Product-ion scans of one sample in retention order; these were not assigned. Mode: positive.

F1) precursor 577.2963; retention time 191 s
Big peaks: 350.1736,229.1543,229.1148,203.1037,187.1467,166.0851,120.0838
Mid-size peaks: 575.3083,514.7642,454.7163,442.2273,277.1170,243.1302,213.1572,204.1069,202.1230,201.1230,101.0720

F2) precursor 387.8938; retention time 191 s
Big peaks: 328.2403,243.1583,229.1544,215.1414,201.1235,159.0928,140.0777,136.0768,129.1051,120.0833,110.0722,86.1001,84.0863,84.0479
Mid-size peaks: 307.2003,198.0876,147.1158,121.0857

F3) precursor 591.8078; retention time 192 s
Big peaks: 591.8088,229.1183,201.1224
Mid-size peaks: 590.2911,585.3107,536.2896,535.7772,535.2851,517.7598,490.7696,470.7640,462.2481,415.2492,357.1724,215.1352,203.0670,129.1029,120.0817

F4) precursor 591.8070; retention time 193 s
Big peaks: 591.8088
Mid-size peaks: 590.3013,490.7750,471.2563,467.2683,458.2450,416.2160,387.1319,357.1724,330.1499,260.0852,230.1189,229.1158,215.1385,203.0688,183.1151,129.1026,120.0820

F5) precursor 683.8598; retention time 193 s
Big peaks: 683.8603
Mid-size peaks: 682.3241,681.3766,681.1051,680.8640,680.8291,674.3685,666.3002,483.2237,456.1664,286.1780,229.1555,129.1102
Small peaks: 676.3846,459.2503,457.2205,233.1517,132.1104

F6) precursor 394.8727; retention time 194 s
Big peaks: 343.1602,251.1511,229.1539,223.1584,209.1019,201.1208,181.1071,175.0703,157.0609,147.1157,143.1196,136.0793,130.0883,129.1044,120.0833,110.0746,86.1000,84.0843

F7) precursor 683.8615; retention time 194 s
Big peaks: 683.8616
Mid-size peaks: 682.2886,675.3690,674.3608,580.3002,500.2756,483.2141,229.1520,129.1047
Small peaks: 681.3491,627.3211,618.3237,472.2458,466.1921,414.2346,312.1853,286.1731,215.1433

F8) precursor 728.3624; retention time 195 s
Big peaks: 728.3620,646.3254,645.8177,585.2793,553.2979,204.0880
Mid-size peaks: 726.4121,726.3297,725.4116,725.3348,666.0692,592.3015,581.8070,552.8245,540.2886,436.2690,377.1472,229.1568

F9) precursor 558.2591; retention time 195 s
Big peaks: 558.2579,427.1618,357.1767,356.1254,229.1188,199.0913
Mid-size peaks: 470.2578,429.2311,358.1728,331.1969,328.1307,246.1415,227.0870,215.1359,201.1205,201.0879,197.1265,101.0728

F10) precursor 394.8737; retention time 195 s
Big peaks: 349.2014,322.1915,251.1498,235.1162,229.1522,223.1558,209.0998,201.1226,183.1175,181.1095,157.0652,147.1134,136.0776,130.0903,129.1060,120.0828,110.0745
Mid-size peaks: 282.1409

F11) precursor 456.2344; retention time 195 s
Big peaks: 346.1629,229.1539,215.1395,209.1026,201.1242,192.0752,136.0760,129.1040,120.0812
Mid-size peaks: 446.2157,384.8484,381.2024,341.1633,312.1918,247.1311,213.0883,102.0580,86.1010

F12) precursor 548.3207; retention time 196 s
Big peaks: 539.8212,539.3151,482.7735,435.2400,415.2177,303.1405,302.1307,244.1667,243.1334,231.1003,229.1537,227.1735,213.0908,211.1514,201.1241,200.1835,199.1804,136.0794

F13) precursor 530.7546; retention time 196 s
Big peaks: 530.7600,522.2444,472.2166,416.6992,268.1382,263.1005,229.1529,229.1182,228.1359,227.0660,226.1252,215.1441,201.1250,173.1293,171.1120,120.0839,116.0737,86.1008

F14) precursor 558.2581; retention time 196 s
Big peaks: 558.2566,470.2587,427.1652,358.1677,357.1746,356.1235,313.1894,229.1182,227.0863,201.1221
Mid-size peaks: 471.2562,331.1955,328.1333,246.1427,242.1518,229.1543,215.1380,199.0937

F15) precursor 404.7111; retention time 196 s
Big peaks: 277.1193,272.1427,231.1101,213.0896,201.1213,197.1354,167.0835,166.0854,156.0773,136.0800,129.1049,120.0836,110.0755,86.1020
Mid-size peaks: 223.1617,173.1306,141.0662,120.1123

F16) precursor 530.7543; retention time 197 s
Big peaks: 530.7548,433.2168,416.6940,288.0827,273.1308,268.1404,263.1385,263.1023,235.1105,229.1173,215.1371,201.1249,183.1156,129.1048,120.0839,118.0878,116.0733,101.0745

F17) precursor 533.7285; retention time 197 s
Big peaks: 533.7311,531.2714,530.2679,301.1249,273.1325,159.0919,130.0678,129.1072,120.0842
Mid-size peaks: 517.2018,516.6893,263.1394,256.1052,240.1333,235.1055,229.1207,187.0863,136.0772

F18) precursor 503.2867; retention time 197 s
Big peaks: 503.2906,263.1364,258.1012,245.1863,215.1380,201.1223,147.1147,136.0791,129.1060,120.0813,116.0742,84.0876
Mid-size peaks: 495.2778,407.2582,330.1268,272.1585,244.1276,235.1096

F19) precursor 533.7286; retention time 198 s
Big peaks: 531.2664,530.2659,522.7430,416.7003,288.0812,287.1320,282.1184,273.1337,263.1364,263.1015,235.1083,229.1208,228.1331,129.1048,121.0860,120.0830,110.0740,86.1007

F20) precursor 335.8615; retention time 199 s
Big peaks: 328.1280,234.1227,217.0985,200.0703,147.1140,130.0903,129.1031,120.0830,103.0578,91.0569,84.0858,84.0494
Mid-size peaks: 233.1621,227.1062,201.1244,189.1051,185.0620,175.0872

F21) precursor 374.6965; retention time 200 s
Big peaks: 263.1359,229.1558,217.0779,215.1383,197.1308,181.0606,132.1009,129.1048,120.0829
Mid-size peaks: 276.1696,230.1612,199.0735,191.0838,183.1471,159.0796,157.0599,136.0809,116.0727

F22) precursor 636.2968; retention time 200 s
Big peaks: 390.1772,357.1729,246.1404,245.0890,244.0918,243.1109,230.1161,229.1194,202.1313,201.1234,181.0583,129.1047,86.1021
Mid-size peaks: 511.2709,227.0635,226.0817,225.0962,217.0847

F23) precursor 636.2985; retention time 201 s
Big peaks: 243.1089,242.1505,229.1179,201.1234
Mid-size peaks: 408.1866,357.1726,280.1271,246.1434,246.0804,244.0952,243.1347,226.0770,225.0953,202.1234,166.0889,129.1053,120.0827,101.0751

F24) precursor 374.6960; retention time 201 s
Big peaks: 243.1313,229.1557,217.0835,215.1368,209.1014,197.1299,143.1195,132.1073,129.1059,120.0836
Mid-size peaks: 263.1403,255.1434,230.1599,181.0592,167.0817,154.0525,115.0889,84.0838

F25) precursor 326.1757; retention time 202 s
Big peaks: 322.1870,305.1599,288.2025,253.1643,201.1246,175.1197,129.1054,129.0690,120.0830
Mid-size peaks: 306.1642,262.1546,261.1256,258.1019,237.1375,190.0854,189.0892,159.0984,130.0818

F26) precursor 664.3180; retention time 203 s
Big peaks: 664.3140,581.7700,286.1754,277.1152
Mid-size peaks: 662.3311,661.3364,656.3181,582.2827,517.2620,508.7436,488.7469,352.1484,308.1658,279.1331,229.1191,187.0688,166.0857,120.0841

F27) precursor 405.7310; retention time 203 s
Big peaks: 237.1224,201.1245,173.1286,171.1119,143.1192,136.0746,120.0830,110.0739,103.0578,86.1000
Mid-size peaks: 341.1540,260.1955,187.1419,174.1332,166.0886,157.1014,129.1049,102.0582

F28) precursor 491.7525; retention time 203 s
Big peaks: 298.1339,263.1405,251.1472,245.0779,233.1458,229.1188,215.1375,201.1230,187.1076,120.0823
Mid-size peaks: 249.1181,247.1275,229.1562,223.1584,197.1287,188.1135,110.0736,86.1017

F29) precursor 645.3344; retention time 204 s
Big peaks: 645.3324,642.3464,251.1500,227.1145,223.1539
Mid-size peaks: 643.3940,558.2880,516.2679,494.2690,328.1829,252.1550,230.1134,229.1534,228.1031,201.1303,129.1027,116.0773,110.0741

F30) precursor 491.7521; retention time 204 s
Big peaks: 298.1364,251.1506,249.0989,245.0773,223.1553,215.1414,201.1229,187.1083,120.0836
Mid-size peaks: 263.1417,243.1384,229.1178,217.0794,188.1128,159.0938,129.1035,116.0736,86.0989

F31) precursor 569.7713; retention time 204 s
Big peaks: 229.1541,229.1164,215.1381,201.1238,182.0822,136.0778
Mid-size peaks: 568.2662,567.3189,513.2662,344.1853,297.1085,279.1391,217.0793,200.1418,187.1330,155.1200,129.1022,120.0834

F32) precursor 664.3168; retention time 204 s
Big peaks: 662.3393,387.2177,286.1787,120.0823
Mid-size peaks: 662.3849,661.3558,647.3246,646.3240,581.7667,549.2662,530.2394,388.2276,378.1632,371.1277,355.1637,343.1880,287.1779,167.0885

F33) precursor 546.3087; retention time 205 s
Big peaks: 302.1347,284.1268,243.1304,229.1571,229.1168,215.1393,213.0910,203.0665,201.1237,187.1069,173.1288,173.0933,159.0926,145.0985,136.0773,120.0831,102.0578
Mid-size peaks: 249.1229

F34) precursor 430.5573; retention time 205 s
Big peaks: 419.2357,298.1378,251.1496,229.1550,227.1141,223.1559,169.0988,120.0837,110.0744
Mid-size peaks: 405.2262,397.2203,263.1373,252.1518,224.1591,178.1340,141.1058,129.1031,86.1001

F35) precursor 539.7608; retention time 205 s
Big peaks: 350.1327,338.1803,326.2122,239.1068,215.1357,212.1508,212.1031,211.1485,201.1205,183.1497,182.0813,165.0539,136.0777,132.1029,129.1061,120.0838,110.0721,86.1036

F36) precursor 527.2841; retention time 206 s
Big peaks: 455.9070,364.1456,346.1429,314.1716,313.1905,312.1927,277.1178,268.1417,253.1166,249.1231,215.1378,213.1589,186.0902,185.1625,185.1301,166.0878,120.0836,102.0578

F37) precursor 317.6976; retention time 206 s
Big peaks: 188.0713,183.1516,120.0833
Mid-size peaks: 270.1178,200.1752,189.0749,184.1508,166.0893,159.0936,143.1223,130.0667,129.1064,121.0847,118.0687,115.0885,103.0584,86.1018,84.0832

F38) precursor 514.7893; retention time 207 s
Big peaks: 460.2488,243.1328,215.1387,201.1224,187.1434,187.1080,159.0953,120.0822,110.0724
Mid-size peaks: 514.7909,272.1589,258.1414,223.1527,216.1466,186.1245,143.1163,132.1012,118.0888

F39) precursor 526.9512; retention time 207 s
Big peaks: 523.7814,364.1475,312.1900,277.1158,253.1185,249.1214,229.1525,215.1386,213.1606,187.1076,185.1621,166.0864,129.1066,120.0832
Mid-size peaks: 455.9132,265.1148,235.1043,207.1136

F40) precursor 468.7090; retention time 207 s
Big peaks: 460.1917,446.2592,260.1960,242.1489,240.1325,233.1613,229.1539,197.1296,170.0600,166.0874,159.0932,136.0771,130.0673,129.1053,120.0838,86.0997
Mid-size peaks: 285.0834,243.1352

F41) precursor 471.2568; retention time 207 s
Big peaks: 400.1137,389.7231,353.1791,248.1575,240.1376,233.1640,229.1172,225.1233,215.1386,201.1228,200.1376,197.1322,170.0592,159.0928,136.0763,130.0671,129.1035,120.0841

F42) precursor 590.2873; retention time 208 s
Big peaks: 439.2305,421.2193,350.1320,340.1611,293.1114,239.1030,182.0824,165.0568,136.0782
Mid-size peaks: 440.2344,377.1416,341.1595,322.1485,265.1188,229.1536,215.1385,193.0976,187.0713

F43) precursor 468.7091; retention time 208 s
Big peaks: 460.1962,285.0862,260.1953,240.1342,229.1554,190.0672,170.0616,159.0939,130.0665,129.1050
Mid-size peaks: 389.2390,353.1848,261.0898,219.0801,202.0831,132.0824,129.0648,120.0832

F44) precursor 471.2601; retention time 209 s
Big peaks: 460.1956,260.1950,240.1357,229.1532,215.1382,190.0690,170.0609,159.0926,132.0840,129.1045
Mid-size peaks: 461.1966,460.6967,285.0890,229.1160,202.0864,197.1310,160.0971,130.0653

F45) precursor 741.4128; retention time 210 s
Big peaks: 741.4148,610.3199
Mid-size peaks: 738.4028,611.3116,593.3106,582.3344,511.2496,413.2456,400.2134,300.1529,259.0932,229.1178,227.1066,213.1638,213.0850,186.0877,185.0918,120.0830

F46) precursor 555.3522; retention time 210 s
Big peaks: 555.3542,325.1490,297.1539
Mid-size peaks: 438.2343,410.2370,326.1513,298.1593,284.1241,251.1495,229.1544,229.1237,227.1735,218.1519,201.1235,147.1150,130.0887,129.1039,86.0996

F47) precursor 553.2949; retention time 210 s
Big peaks: 438.2321,410.2366,326.1542,325.1482,298.1563,297.1527,258.1429,229.1535,218.1529,201.1221,147.1152,129.1056
Mid-size peaks: 553.3025,229.1149,187.1066,136.0751,116.0737,86.1003

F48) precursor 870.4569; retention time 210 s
Big peaks: 870.4515,739.3558,640.2931,629.3293,628.3242,497.2300,398.1610
Mid-size peaks: 740.3715,721.3491,641.3013,630.3367,622.2922,611.3088,511.2464,414.2275,341.2243,285.1596,213.0911

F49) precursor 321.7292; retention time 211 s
Big peaks: 246.1824,227.1732,225.0961,200.1829,199.1789,147.1145,143.1181,130.0883,129.1053,86.0985
Mid-size peaks: 305.0471,247.1881,196.1185,185.1608,171.1147,132.0891,131.0893,87.1177

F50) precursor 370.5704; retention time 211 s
Big peaks: 355.2790,284.1227,270.1844,269.2068,242.1936,225.1720,218.1492,157.1030,156.0777,147.1159,136.0758,120.0818,86.0995
Mid-size peaks: 239.1110,235.1189,215.1449,187.0653,112.0899

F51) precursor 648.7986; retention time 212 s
Big peaks: 648.7977,619.3297,421.1672,393.1770,265.1194,258.1082,102.0601
Mid-size peaks: 548.2805,450.1926,446.2096,435.1967,357.1768,274.1034,263.1391,259.1139,229.1556,137.0796,136.0777

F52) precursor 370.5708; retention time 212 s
Big peaks: 356.2817,355.2797,284.1237,270.1933,269.2049,242.1947,225.1717,218.1479,187.0733,157.1093,155.0825,147.1144,130.0881,129.1048,120.0837,112.0892,86.1011
Mid-size peaks: 201.1236

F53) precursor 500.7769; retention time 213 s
Big peaks: 387.1984,298.1486,215.1373,201.1231,173.1314,159.0941,131.0827
Mid-size peaks: 486.2512,300.1828,254.1573,243.1319,229.1553,216.1379,197.1297,169.1355,129.1036,120.0823,86.1006

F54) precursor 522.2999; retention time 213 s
Big peaks: 444.2098,279.1682,245.0758,229.1156,227.1729,217.0813,215.1403,201.1238,199.1796,120.0842,86.1006
Mid-size peaks: 522.2980,297.1519,244.0944,229.1543,205.0978,136.0766,129.1075

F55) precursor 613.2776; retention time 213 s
Big peaks: 484.2885,483.2928,455.2946,430.2666,384.2240,356.2256,313.1852,237.1286,229.1523,217.0797,215.1374,136.0802
Mid-size peaks: 610.3085,594.2775,412.2552,370.2119,314.1862,243.1311

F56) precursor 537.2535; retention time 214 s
Big peaks: 279.1685,259.0906,241.0786,231.0962,213.0856,195.0756,136.0770,120.0835
Mid-size peaks: 249.1219,233.1639,226.1157,215.1391,201.1214,173.1266,167.0842,146.0654,129.1036,86.0992

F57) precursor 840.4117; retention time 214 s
Big peaks: 840.4115,602.3165
Mid-size peaks: 838.4820,838.4073,802.3485,659.3533,486.2574,475.1609,473.2730,459.2419,387.1823,374.2038,310.2094,293.1152,286.1422,265.1169,197.1312,169.1356

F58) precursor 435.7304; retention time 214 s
Big peaks: 398.1642,370.1689,287.1339,270.1085,215.1400,213.0868,211.1403,201.1229,197.1272,186.0869,185.0936,183.1136,132.1036,129.1067,120.0847,110.0733
Mid-size peaks: 141.0679,102.0584

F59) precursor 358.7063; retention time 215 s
Big peaks: 263.1356,254.1615,237.1331,195.1147,185.1061,173.1302,120.0825,115.0895,110.0726,86.1008
Mid-size peaks: 332.1747,259.1520,255.1679,245.1277,171.0778,155.0833,116.0739,102.0401

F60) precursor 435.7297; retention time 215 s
Big peaks: 398.1668,381.1602,301.1143,287.1323,270.1109,231.1682,215.1389,213.0879,201.1234,166.0901,120.0838,116.0720,86.1025
Mid-size peaks: 434.2077,379.2073,247.1130,186.0900,170.1184

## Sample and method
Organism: Homo sapiens
MS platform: maXis
Preparation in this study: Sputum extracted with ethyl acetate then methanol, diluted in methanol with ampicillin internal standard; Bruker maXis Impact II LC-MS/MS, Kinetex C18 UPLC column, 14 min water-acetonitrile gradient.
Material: sputum
Method: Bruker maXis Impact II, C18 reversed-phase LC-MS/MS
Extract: ethyl acetate and methanol
Clinical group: cystic fibrosis
Data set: Longitudinal CF Sputum Samples
